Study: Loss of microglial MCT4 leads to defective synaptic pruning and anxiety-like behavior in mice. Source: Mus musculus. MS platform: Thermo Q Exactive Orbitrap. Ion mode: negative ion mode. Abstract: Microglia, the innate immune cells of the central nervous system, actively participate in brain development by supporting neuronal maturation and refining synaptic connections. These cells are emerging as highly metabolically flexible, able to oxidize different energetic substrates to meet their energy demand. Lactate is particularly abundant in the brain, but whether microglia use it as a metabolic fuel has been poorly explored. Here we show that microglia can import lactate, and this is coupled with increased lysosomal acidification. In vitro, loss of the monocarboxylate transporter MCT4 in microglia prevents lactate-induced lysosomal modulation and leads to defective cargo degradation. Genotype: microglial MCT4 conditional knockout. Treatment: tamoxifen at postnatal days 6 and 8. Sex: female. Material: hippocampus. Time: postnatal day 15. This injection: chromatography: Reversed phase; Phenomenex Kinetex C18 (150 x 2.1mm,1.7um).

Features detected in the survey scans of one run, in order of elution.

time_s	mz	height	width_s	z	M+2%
262	98.970	8.0e4	6	-	-
262	115.002	5.3e3	5	-	-
262	109.003	5.1e3	6	-	-
262	311.013	3.5e3	5	-	-
262	212.988	3.0e3	28	-	-
263	190.887	7.5e3	40	-	-
263	171.076	3.6e3	18	-	-
263	130.956	3.3e3	9	-	-
263	315.848	3.0e3	17	-	-
263	213.185	4.7e3	10	-	-
263	114.038	3.3e3	14	-	-
263	146.071	3.1e3	5	-	-
263	303.083	3.1e3	8	-	-
264	180.940	3.7e3	4	-	-
264	306.076	3.5e3	7	-	-
264	156.040	3.5e3	8	-	-
264	187.061	3.4e3	4	-	-
264	300.912	4.8e3	15	-	-
264	173.081	4.2e3	27	-	-
264	183.875	3.1e3	8	-	-
265	342.798	4.0e3	21	-	-
265	137.023	3.3e3	4	-	-
266	98.023	9.2e4	16	-	-
266	86.023	8.3e4	4	-	-
266	234.975	3.5e3	11	-	-
266	183.076	3.4e3	28	-	-
266	98.971	6.8e4	2	-	-
266	316.847	3.7e3	7	-	-
267	80.000	4.0e3	4	-	-
267	158.992	3.0e3	7	-	-
268	168.041	3.2e3	11	-	-
268	172.949	3.1e3	17	-	-
269	76.968	1.0e5	36	-	-
269	142.024	3.4e3	6	-	-
269	252.865	3.0e3	6	-	-
269	290.893	4.0e3	10	-	-
269	151.061	3.7e3	7	-	-
269	99.055	3.6e3	25	-	-
270	135.030	1.2e4	21	-	-
270	162.888	8.0e3	6	-	-
